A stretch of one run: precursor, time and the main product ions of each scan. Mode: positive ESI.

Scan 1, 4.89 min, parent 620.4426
321.2379, 4 / 329.9575, 2 / 415.9706, 2 / 455.9835, 3 / 475.9935, 2 / 477.9888, 3 / 540.0079, 9 / 558.0159, 2 / 618.4205, 1 / 620.4426, 100

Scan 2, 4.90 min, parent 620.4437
393.9680, 3 / 455.9893, 2 / 475.9974, 4 / 477.9885, 3 / 540.0082, 8 / 558.0182, 2 / 620.4424, 100

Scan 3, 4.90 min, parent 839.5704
501.2689, 1 / 707.5207, 1 / 751.5111, 1 / 835.6212, 1 / 836.6085, 1 / 839.5699, 100

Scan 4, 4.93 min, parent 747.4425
389.1694, 4 / 445.2331, 100 / 446.2356, 22 / 447.2386, 5

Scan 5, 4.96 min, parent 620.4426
331.9557, 2 / 393.9684, 2 / 413.9771, 2 / 477.9903, 2 / 540.0081, 6 / 558.0119, 2 / 620.4432, 100

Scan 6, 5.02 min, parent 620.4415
477.9877, 4 / 540.0040, 8 / 558.0185, 4 / 620.4427, 100

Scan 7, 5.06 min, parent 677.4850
144.0770, 4 / 242.1266, 3 / 250.1707, 2 / 311.2535, 3 / 337.1122, 11 / 339.1024, 3 / 365.1349, 22 / 671.3468, 3 / 675.4367, 3 / 677.4796, 100

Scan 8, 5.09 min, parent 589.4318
180.0978, 2 / 236.0419, 2 / 337.1030, 2 / 397.3501, 2 / 436.1249, 2 / 568.6597, 2 / 586.8914, 2 / 587.3143, 2 / 587.4251, 7 / 589.4278, 100

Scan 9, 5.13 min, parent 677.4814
219.1241, 2 / 337.1039, 16 / 338.1077, 4 / 351.2571, 2 / 365.1378, 21 / 491.3865, 2 / 674.4102, 3 / 674.5521, 2 / 675.3658, 3 / 677.4807, 100

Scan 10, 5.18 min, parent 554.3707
81.0252, 11 / 177.1131, 11 / 194.1135, 12 / 244.1626, 10 / 295.0121, 11 / 298.3320, 11 / 551.6390, 38 / 552.3740, 16 / 552.6467, 11 / 554.3699, 100

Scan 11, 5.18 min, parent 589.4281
146.0996, 4 / 226.1551, 3 / 243.9458, 3 / 281.2227, 3 / 337.1184, 5 / 409.3491, 3 / 495.3458, 3 / 586.4274, 3 / 587.3961, 4 / 589.4271, 100

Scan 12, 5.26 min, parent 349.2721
89.0524, 4 / 151.0944, 4 / 179.1652, 5 / 180.1833, 3 / 180.8733, 3 / 189.1611, 4 / 234.0743, 4 / 347.2252, 3 / 347.2567, 4 / 349.2755, 100

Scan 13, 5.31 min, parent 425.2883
97.1010, 4 / 123.0304, 3 / 135.1121, 3 / 261.1079, 3 / 273.2545, 4 / 323.2727, 3 / 387.1660, 3 / 388.3828, 4 / 410.3317, 3 / 425.2864, 100

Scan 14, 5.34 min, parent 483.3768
96.0889, 12 / 227.1319, 8 / 239.2346, 7 / 379.2434, 12 / 464.1398, 7 / 465.3989, 7 / 481.3175, 11 / 481.3722, 20 / 481.5657, 9 / 483.3799, 100

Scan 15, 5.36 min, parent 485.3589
100.1008, 4 / 183.0981, 4 / 235.1604, 3 / 326.2614, 4 / 353.2946, 4 / 425.3340, 4 / 466.4078, 4 / 468.3771, 4 / 483.3844, 30 / 485.3596, 100

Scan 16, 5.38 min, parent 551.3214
168.0350, 5 / 261.1106, 5 / 332.2426, 5 / 337.0987, 11 / 349.2703, 6 / 449.2628, 8 / 534.4552, 6 / 548.3295, 5 / 549.3244, 7 / 551.3206, 100

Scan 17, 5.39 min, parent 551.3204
148.0284, 4 / 152.1372, 6 / 255.0699, 6 / 287.9277, 4 / 298.3470, 4 / 477.2510, 8 / 491.2461, 4 / 549.3047, 26 / 549.3629, 7 / 551.3158, 100

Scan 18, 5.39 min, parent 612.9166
86.9997, 12 / 117.0941, 9 / 239.0962, 9 / 337.1000, 10 / 371.1203, 9 / 489.1731, 11 / 575.4027, 9 / 610.4031, 9 / 611.0145, 11 / 612.9150, 100

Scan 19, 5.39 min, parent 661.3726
83.0570, 8 / 337.1035, 100 / 338.1093, 11 / 339.1146, 16 / 347.2615, 49 / 387.1824, 7 / 438.2942, 7 / 658.4551, 12 / 659.3870, 8 / 659.4587, 18

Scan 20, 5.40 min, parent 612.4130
118.9530, 4 / 195.7993, 5 / 267.1620, 4 / 433.3261, 4 / 597.4381, 5 / 609.3404, 7 / 609.4097, 7 / 610.3594, 5 / 610.4101, 5 / 612.4137, 100

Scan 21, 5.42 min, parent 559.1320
87.0414, 4 / 301.0629, 3 / 355.0620, 2 / 358.0664, 3 / 371.0942, 3 / 372.1014, 3 / 373.0919, 4 / 374.1096, 3 / 557.3935, 2 / 559.1317, 100

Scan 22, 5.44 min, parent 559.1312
207.1334, 7 / 223.0676, 7 / 233.0781, 9 / 238.1163, 8 / 267.1533, 7 / 275.0492, 7 / 298.1349, 7 / 436.0117, 7 / 557.4273, 11 / 559.1306, 100

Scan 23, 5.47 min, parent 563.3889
207.1354, 96 / 251.1278, 30 / 266.1487, 28 / 267.1529, 43 / 298.1375, 53 / 409.2530, 18 / 560.4169, 62 / 561.3677, 24 / 561.4258, 55 / 563.3923, 100

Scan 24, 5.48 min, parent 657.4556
117.0872, 3 / 133.0810, 3 / 311.2930, 14 / 325.2722, 3 / 337.1067, 5 / 438.7932, 4 / 443.1126, 3 / 655.4393, 8 / 655.4765, 5 / 657.4532, 100

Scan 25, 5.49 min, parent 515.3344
173.0763, 4 / 233.1885, 3 / 245.1348, 3 / 340.2268, 3 / 356.2717, 2 / 477.3306, 5 / 513.3178, 4 / 513.3647, 5 / 513.4004, 4 / 515.3341, 100

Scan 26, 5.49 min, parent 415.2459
140.0909, 4 / 198.9998, 9 / 199.1505, 4 / 213.0381, 5 / 277.1511, 6 / 339.1866, 15 / 339.2640, 4 / 377.3158, 5 / 413.2986, 10 / 415.2466, 100

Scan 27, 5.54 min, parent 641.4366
124.9940, 4 / 175.1303, 7 / 244.1647, 5 / 466.3831, 4 / 503.3112, 7 / 505.3344, 5 / 599.4451, 4 / 607.4883, 5 / 639.4358, 7 / 641.4321, 100

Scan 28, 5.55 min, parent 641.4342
157.1443, 4 / 175.1360, 6 / 325.1932, 8 / 337.1011, 9 / 391.3034, 4 / 638.5082, 5 / 638.5980, 4 / 638.9474, 6 / 639.4476, 8 / 641.4331, 100

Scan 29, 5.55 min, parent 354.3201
129.0763, 9 / 131.0850, 11 / 196.1576, 10 / 295.2802, 23 / 313.2951, 24 / 314.2961, 13 / 331.3039, 100 / 332.3091, 17 / 350.3125, 9 / 354.3162, 48

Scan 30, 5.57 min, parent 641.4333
117.0856, 7 / 215.8195, 8 / 325.1956, 8 / 337.0992, 9 / 355.2641, 7 / 484.3733, 7 / 638.1957, 8 / 639.4212, 18 / 639.4683, 10 / 641.4344, 100

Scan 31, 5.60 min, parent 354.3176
99.0600, 12 / 117.0689, 23 / 131.0847, 18 / 147.0815, 12 / 295.2831, 12 / 313.2941, 36 / 314.2963, 14 / 331.3071, 100 / 332.3061, 23 / 354.3165, 89

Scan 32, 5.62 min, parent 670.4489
366.1361, 16 / 407.2106, 12 / 525.2029, 11 / 667.3857, 27 / 667.4594, 60 / 667.7766, 20 / 668.1306, 13 / 668.4681, 28 / 668.5365, 16 / 670.4494, 100

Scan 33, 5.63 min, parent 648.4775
108.0823, 6 / 117.0871, 17 / 173.1167, 5 / 175.1329, 10 / 233.1742, 5 / 291.2169, 7 / 337.1034, 100 / 338.1076, 19 / 645.4282, 4 / 645.4800, 5

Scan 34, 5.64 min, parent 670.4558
407.2097, 8 / 528.3067, 8 / 624.1096, 9 / 644.5919, 11 / 667.4417, 20 / 667.7854, 40 / 668.1306, 19 / 668.3719, 10 / 668.5143, 10 / 670.4539, 100

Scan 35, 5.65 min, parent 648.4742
108.0829, 16 / 117.0880, 10 / 137.1034, 12 / 175.1288, 9 / 233.1748, 9 / 320.2267, 6 / 337.1065, 100 / 338.1104, 17 / 349.2650, 6 / 646.4993, 6

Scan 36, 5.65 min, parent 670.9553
186.1238, 7 / 261.1162, 7 / 274.1756, 8 / 667.4465, 8 / 667.4818, 10 / 667.7982, 13 / 668.1179, 14 / 668.5558, 8 / 669.4478, 19 / 670.9535, 100

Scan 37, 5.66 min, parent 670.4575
117.0901, 5 / 233.1718, 3 / 353.3185, 4 / 371.2880, 3 / 667.4545, 19 / 667.7897, 8 / 668.1227, 7 / 668.4139, 4 / 668.4626, 10 / 670.4550, 100

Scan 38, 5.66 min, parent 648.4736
99.0762, 14 / 108.0821, 17 / 117.0869, 29 / 157.1202, 10 / 166.1267, 14 / 175.1322, 19 / 204.1520, 9 / 233.1745, 11 / 337.1039, 100 / 338.1058, 11

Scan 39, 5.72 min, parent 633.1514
223.0603, 4 / 233.1749, 5 / 337.1012, 4 / 356.0697, 6 / 372.0970, 5 / 373.0959, 6 / 630.3918, 14 / 631.3864, 6 / 631.4689, 5 / 633.1485, 100

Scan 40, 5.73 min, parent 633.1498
223.0688, 3 / 299.0545, 3 / 355.0679, 3 / 357.0735, 3 / 360.0270, 3 / 371.1023, 3 / 373.0958, 3 / 446.1222, 2 / 630.3852, 11 / 633.1503, 100

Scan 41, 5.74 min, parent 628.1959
223.0620, 64 / 224.0630, 32 / 225.0394, 24 / 299.0648, 39 / 355.0700, 100 / 357.0674, 29 / 371.1021, 98 / 372.1063, 28 / 445.1188, 26 / 625.0336, 24

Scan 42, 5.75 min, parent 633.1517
175.1300, 5 / 337.1011, 5 / 355.0663, 5 / 357.0785, 5 / 373.0969, 14 / 507.2365, 5 / 625.3629, 5 / 630.8885, 5 / 631.0792, 6 / 633.1494, 100

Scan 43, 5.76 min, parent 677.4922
108.0825, 18 / 166.1282, 19 / 175.1309, 25 / 204.1569, 25 / 233.1758, 43 / 337.1065, 81 / 365.1376, 100 / 366.1426, 39 / 674.4136, 17 / 677.4834, 20

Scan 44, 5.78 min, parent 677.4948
108.0830, 34 / 117.0870, 49 / 166.1256, 14 / 175.1337, 32 / 204.1539, 27 / 233.1729, 37 / 291.2152, 12 / 337.1056, 50 / 365.1368, 100 / 366.1411, 26

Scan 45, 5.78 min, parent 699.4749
115.0688, 3 / 137.1020, 3 / 157.1052, 3 / 165.0971, 3 / 176.1354, 3 / 215.1486, 3 / 696.4406, 3 / 697.0047, 7 / 697.4965, 5 / 699.4752, 100

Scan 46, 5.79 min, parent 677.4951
108.0827, 79 / 117.0878, 28 / 137.1046, 40 / 157.1187, 26 / 175.1338, 67 / 233.1711, 32 / 291.2129, 27 / 337.1043, 66 / 365.1339, 100 / 674.4074, 22

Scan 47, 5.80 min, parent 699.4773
175.1325, 3 / 186.1241, 3 / 337.0936, 5 / 355.2843, 3 / 563.4182, 3 / 619.6674, 4 / 696.4214, 7 / 696.8666, 3 / 697.0925, 3 / 699.4740, 100

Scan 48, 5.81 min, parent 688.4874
81.0297, 39 / 117.0867, 46 / 185.1152, 28 / 186.1228, 100 / 244.1640, 42 / 273.1908, 38 / 273.6973, 30 / 302.2098, 38 / 389.2518, 28 / 686.4514, 33

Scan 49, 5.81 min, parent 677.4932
108.0815, 26 / 115.0719, 23 / 137.1027, 20 / 175.1306, 24 / 204.1551, 16 / 233.1741, 31 / 262.1904, 19 / 337.1058, 55 / 365.1339, 100 / 366.1337, 24

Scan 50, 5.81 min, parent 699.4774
135.0800, 5 / 215.1550, 4 / 302.2191, 4 / 330.2258, 4 / 371.2888, 4 / 385.1839, 4 / 428.2185, 4 / 546.6278, 5 / 697.4763, 4 / 699.4791, 100

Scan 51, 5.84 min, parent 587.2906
244.1545, 5 / 273.1529, 5 / 288.1440, 16 / 299.1369, 20 / 301.1531, 100 / 302.1566, 31 / 328.6782, 5 / 463.2324, 5 / 585.3818, 5 / 585.4324, 18

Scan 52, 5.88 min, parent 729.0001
176.7889, 11 / 206.1408, 15 / 233.1715, 9 / 337.1016, 81 / 338.1112, 23 / 356.2314, 11 / 414.3001, 32 / 517.3605, 9 / 727.4763, 11 / 728.9963, 100

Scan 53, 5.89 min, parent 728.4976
186.1193, 4 / 233.1823, 8 / 245.0771, 4 / 337.1025, 32 / 338.0994, 6 / 339.2655, 5 / 375.9402, 4 / 414.3020, 5 / 725.4645, 4 / 728.4965, 100

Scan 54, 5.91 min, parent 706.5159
108.0836, 72 / 117.0873, 100 / 137.1031, 28 / 166.1253, 33 / 175.1331, 68 / 233.1732, 66 / 291.2177, 45 / 320.2300, 24 / 337.1051, 39 / 365.1329, 61

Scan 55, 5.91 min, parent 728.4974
117.0873, 5 / 273.1917, 5 / 302.2055, 4 / 321.2600, 5 / 337.1071, 14 / 338.1141, 4 / 414.3005, 40 / 415.3072, 8 / 505.3323, 4 / 728.4987, 100

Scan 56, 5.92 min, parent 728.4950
117.0900, 3 / 186.1261, 3 / 244.1683, 4 / 297.2248, 3 / 321.2528, 3 / 339.2669, 3 / 414.3025, 42 / 415.3026, 8 / 432.3104, 4 / 728.4970, 100

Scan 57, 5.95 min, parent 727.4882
117.0847, 42 / 157.1254, 33 / 161.1356, 33 / 166.1272, 47 / 215.1500, 57 / 250.1201, 31 / 273.1884, 75 / 414.3000, 53 / 725.5477, 31 / 727.4924, 100

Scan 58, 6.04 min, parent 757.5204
108.0822, 8 / 117.0870, 12 / 137.1068, 6 / 215.1455, 6 / 291.2232, 7 / 753.4830, 12 / 754.4934, 8 / 755.0322, 6 / 755.4902, 9 / 757.5225, 100

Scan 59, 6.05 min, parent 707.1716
283.0430, 6 / 355.0677, 4 / 357.0663, 5 / 365.1392, 10 / 371.1032, 8 / 372.0938, 5 / 373.0992, 12 / 431.0865, 8 / 447.1152, 6 / 707.1700, 100

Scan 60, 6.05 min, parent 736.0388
99.0765, 22 / 108.0822, 24 / 115.0731, 33 / 117.0897, 61 / 137.1049, 51 / 175.1312, 100 / 204.1514, 17 / 233.1770, 47 / 291.2175, 28 / 367.2630, 23

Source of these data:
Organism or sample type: Homo sapiens
Acquired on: maXis
Clinical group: healthy
Material: feces
Study: DrugMetabolism
MassIVE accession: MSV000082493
